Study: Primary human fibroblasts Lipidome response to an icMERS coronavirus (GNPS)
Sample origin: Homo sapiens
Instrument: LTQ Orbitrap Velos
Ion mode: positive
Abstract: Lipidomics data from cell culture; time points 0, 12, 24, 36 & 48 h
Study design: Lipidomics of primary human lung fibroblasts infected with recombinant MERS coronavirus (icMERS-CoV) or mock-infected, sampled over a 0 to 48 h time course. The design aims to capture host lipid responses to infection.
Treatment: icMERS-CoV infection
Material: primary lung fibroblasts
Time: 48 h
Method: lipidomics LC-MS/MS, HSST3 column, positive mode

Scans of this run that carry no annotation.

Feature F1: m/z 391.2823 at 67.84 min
vs, over 50%: [149.013	279.121]
s, 15 to 50%: [113.101	167.003]
m, 4 to 15%: [261.138	373.362]

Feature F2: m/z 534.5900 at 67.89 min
vs, over 50%: [296.621]
m, 4 to 15%: [297.604]

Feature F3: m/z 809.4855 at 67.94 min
vs, over 50%: [435.504	750.665]
s, 15 to 50%: [417.475	749.584	791.879	792.630]
m, 4 to 15%: [184.086	340.103	625.649	626.719	751.853	753.740	791.020]

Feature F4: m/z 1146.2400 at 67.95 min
vs, over 50%: [594.723]
s, 15 to 50%: [552.668]
m, 4 to 15%: [519.396	593.784	608.740	759.776	1114.106	1128.103]

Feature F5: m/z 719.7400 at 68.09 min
vs, over 50%: [578.642	701.843]
s, 15 to 50%: [700.918	702.792]
m, 4 to 15%: [184.043	577.532	621.567	645.803	658.968	659.778	660.726	661.735	662.885	663.791	683.823	684.802	685.825	686.847	687.900	691.897]

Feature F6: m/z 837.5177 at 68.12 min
vs, over 50%: [445.509	463.544]
s, 15 to 50%: [778.754	820.468]
m, 4 to 15%: [340.121]

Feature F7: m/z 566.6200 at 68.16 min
vs, over 50%: [299.374	548.753]
s, 15 to 50%: [310.382]
m, 4 to 15%: [327.403	370.442	536.709	547.677	549.763]

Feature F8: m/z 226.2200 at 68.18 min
vs, over 50%: [86.105	167.180]
s, 15 to 50%: [100.103	141.117	150.111	166.098	208.187	209.217]
m, 4 to 15%: [72.083	123.149	140.095	150.880	169.214	180.133	207.210]

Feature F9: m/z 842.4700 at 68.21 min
vs, over 50%: [825.834]
s, 15 to 50%: [495.518	521.537	549.582	569.608	571.524	597.603	824.997]
m, 4 to 15%: [184.000	313.363	392.338	543.542	573.678	575.647	577.589	625.573	782.908	807.850	823.928]

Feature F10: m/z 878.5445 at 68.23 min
vs, over 50%: [859.993	860.963]
s, 15 to 50%: [184.143	595.730	596.586	597.644	598.567	599.734	604.700	818.591	819.823	820.933	861.855]
m, 4 to 15%: [339.303	533.665	554.620	564.264	577.596	600.737	605.710	623.581	644.861	645.927	693.764	707.905	708.816	737.808	803.105	821.911	835.873	842.123	843.093	844.004	845.951	846.962	850.675]

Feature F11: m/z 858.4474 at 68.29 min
vs, over 50%: [717.830	839.983	840.969]
s, 15 to 50%: [184.084	799.927]
m, 4 to 15%: [591.631	630.961	673.772	770.817	783.989	797.338	798.160	798.928	800.873	801.880	802.810	821.995	822.999	825.975	827.011	841.983]

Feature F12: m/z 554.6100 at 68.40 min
vs, over 50%: [554.614]
s, 15 to 50%: [296.331	297.334	535.601]
m, 4 to 15%: [298.338	536.604]
w, up to 4%: [300.326	301.329]

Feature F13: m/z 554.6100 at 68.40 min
vs, over 50%: [535.871]
m, 4 to 15%: [536.859]

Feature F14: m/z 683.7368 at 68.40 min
vs, over 50%: [553.610]
s, 15 to 50%: [132.138	552.607]
m, 4 to 15%: [296.330	297.334]

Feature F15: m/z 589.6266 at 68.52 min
vs, over 50%: [571.680]
s, 15 to 50%: [463.550	505.566]
m, 4 to 15%: [123.087	137.068	151.121	165.201	193.165	235.250	295.295	308.374	309.344	320.378	323.382	337.344	349.419	351.420	365.411	393.450	435.523	487.578	491.737	519.610	533.662	553.670	570.840	572.601]

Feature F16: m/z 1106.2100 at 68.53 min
vs, over 50%: [553.610	554.613]
s, 15 to 50%: [552.607]

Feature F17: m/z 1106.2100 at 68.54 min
vs, over 50%: [553.711]
s, 15 to 50%: [552.733	554.659]

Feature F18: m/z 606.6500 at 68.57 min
vs, over 50%: [284.315	340.392]
s, 15 to 50%: [300.355	588.740]
m, 4 to 15%: [284.921	294.342	312.365	326.400	350.431	587.796	589.676]

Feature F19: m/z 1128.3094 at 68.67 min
vs, over 50%: [355.112	356.131	429.104	526.465	576.758]
s, 15 to 50%: [341.150	430.168	503.031	504.168	552.747	553.744	577.850	877.569	1054.051	1069.110	1071.098	1111.280	1112.318	1113.385]
m, 4 to 15%: [267.790	281.058	325.105	524.495	525.507	554.567	568.435	569.458	579.923	587.639	816.677	830.872	889.036	1090.798	1091.875	1093.260	1120.298]

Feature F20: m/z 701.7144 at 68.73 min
vs, over 50%: [683.859]
m, 4 to 15%: [239.233	253.196	267.250	281.262	295.309	309.332	323.365	337.366	351.385	365.446	379.425	393.449	407.479	421.481	435.470	449.528	463.552	491.582	505.523	519.613	533.709	561.674	575.718	603.839	613.754	617.777	627.700	631.869	641.820	643.795	645.807	655.841	665.823	682.892	684.798]

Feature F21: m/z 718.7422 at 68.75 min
vs, over 50%: [577.662	700.903	701.861]
s, 15 to 50%: [699.923]
m, 4 to 15%: [184.171	645.907	658.807	660.865	662.828	682.960	683.935	685.902	686.892]

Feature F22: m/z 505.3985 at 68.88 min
vs, over 50%: [487.520]
m, 4 to 15%: [123.130	151.135	253.071	281.204	282.248	283.097	309.296	417.225	433.498	447.423	459.514	461.671	469.426	486.575	488.392]

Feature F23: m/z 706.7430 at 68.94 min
vs, over 50%: [184.073	706.744]
m, 4 to 15%: [95.085	109.101	394.402	688.732]

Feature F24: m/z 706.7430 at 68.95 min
vs, over 50%: [671.786]
s, 15 to 50%: [688.878	689.827]
m, 4 to 15%: [184.053	622.858	632.776	653.818	687.905]

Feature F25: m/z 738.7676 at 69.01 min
vs, over 50%: [720.840]
s, 15 to 50%: [378.443	607.779	680.855	720.172	721.915]
m, 4 to 15%: [191.195	361.377	597.722	606.788	613.770	631.839	650.752	655.903	666.839	667.860	673.928	678.721	681.784	682.818	685.777	690.184	694.893	695.720	703.019	703.912	704.951]

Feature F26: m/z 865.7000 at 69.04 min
vs, over 50%: [197.095	806.870	848.034]
s, 15 to 50%: [198.189	552.794	669.824	783.909	809.887	833.950	847.052]
m, 4 to 15%: [463.655	491.552	510.589	563.592	609.722	611.682	613.789	647.713	655.855	667.767	668.715	673.722	680.821	681.862	741.819	755.814	805.842	807.866	821.962	822.904	823.830	829.916	834.935	837.953	849.028	850.862]

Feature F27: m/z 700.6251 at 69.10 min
vs, over 50%: [682.763	683.687]
s, 15 to 50%: [568.736	681.817]
m, 4 to 15%: [364.418	537.580	553.742	554.666	555.624	567.727	569.708	572.629	582.785	583.749	602.729	640.802	641.743	642.663	643.773	656.815	665.805	670.895]

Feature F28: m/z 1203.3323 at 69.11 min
vs, over 50%: [281.162	355.087	429.233]
s, 15 to 50%: [282.174	283.103	341.151	342.150	343.089	356.101	357.096	430.215	431.148	503.173	504.267	505.237	596.528	599.549	627.715	651.139	651.905	652.948	1170.741	1171.469	1186.324	1187.327]
m, 4 to 15%: [267.046	325.085	327.040	415.137	568.641	569.513	579.384	597.600	598.524	628.626	655.773]

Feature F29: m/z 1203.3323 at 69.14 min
vs, over 50%: [341.083	355.188	429.155	430.145	503.163	504.257]
s, 15 to 50%: [281.126	282.115	342.183	356.152	577.956	596.601	598.622	636.918	638.011	650.815	651.927	1170.426	1185.232	1186.395]
m, 4 to 15%: [265.078	267.070	295.195	325.060	416.274	567.782	568.640	576.975	578.645	580.758	594.807	679.912	948.424	1143.237	1169.085	1171.299]

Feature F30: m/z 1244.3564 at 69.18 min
vs, over 50%: [642.674	664.935	665.890	679.003	679.907	1227.449]
s, 15 to 50%: [581.721	596.617	616.670	617.530	618.558	621.556	631.559	638.637	644.605	655.808	656.790	657.719	663.860	668.610	669.805	904.675	934.731	1013.166	1034.983	1092.884	1127.369	1129.223	1169.005	1188.155	1201.324	1209.086	1213.112	1228.414	1229.208	1236.579]

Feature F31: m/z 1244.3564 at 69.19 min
vs, over 50%: [580.792	641.675	664.858	679.006	1226.328]
s, 15 to 50%: [608.641	610.613	615.618	616.650	638.618	639.680	643.742	653.626	667.758	741.696	884.040	993.202	1184.096	1207.320	1227.360]
m, 4 to 15%: [578.750	611.614	622.722	632.723	642.589	661.692	664.171	668.740	669.616	683.720	693.014	941.813	956.929	971.129	1012.044	1132.391]

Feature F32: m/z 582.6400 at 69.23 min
vs, over 50%: [563.939]
m, 4 to 15%: [352.670	564.767]

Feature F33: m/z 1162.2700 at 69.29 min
vs, over 50%: [580.638	581.641]
s, 15 to 50%: [582.645]

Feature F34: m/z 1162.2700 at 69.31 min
vs, over 50%: [580.873	581.814]
s, 15 to 50%: [582.733]

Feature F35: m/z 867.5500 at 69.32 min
vs, over 50%: [491.593	492.676]
s, 15 to 50%: [340.002	782.781	807.819	848.958	849.984	850.796]
m, 4 to 15%: [341.089	342.096	610.855	629.746	808.924	809.920	810.982	820.988]

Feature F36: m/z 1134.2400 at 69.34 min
vs, over 50%: [552.607	553.610	581.641	582.645]
s, 15 to 50%: [296.330	297.334	554.613	580.638]
m, 4 to 15%: [268.299	324.361	325.365	535.599	563.630]

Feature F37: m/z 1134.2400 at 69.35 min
vs, over 50%: [553.717	581.740	582.695]
s, 15 to 50%: [552.762	554.676	580.777]

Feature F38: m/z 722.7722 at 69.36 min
vs, over 50%: [705.800]
s, 15 to 50%: [687.855	704.863]
m, 4 to 15%: [364.388	647.871	669.916	686.823	703.929]

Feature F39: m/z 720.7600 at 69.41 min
vs, over 50%: [703.847]
s, 15 to 50%: [685.855	702.969]
m, 4 to 15%: [184.079	241.195	255.197	283.305	311.347	325.334	339.411	353.380	367.410	409.502	437.529	535.672	579.675	605.695	647.804	660.849	662.790	667.907	688.835	701.852]

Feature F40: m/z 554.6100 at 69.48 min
vs, over 50%: [554.605]
s, 15 to 50%: [535.865]
w, up to 4%: [536.879]
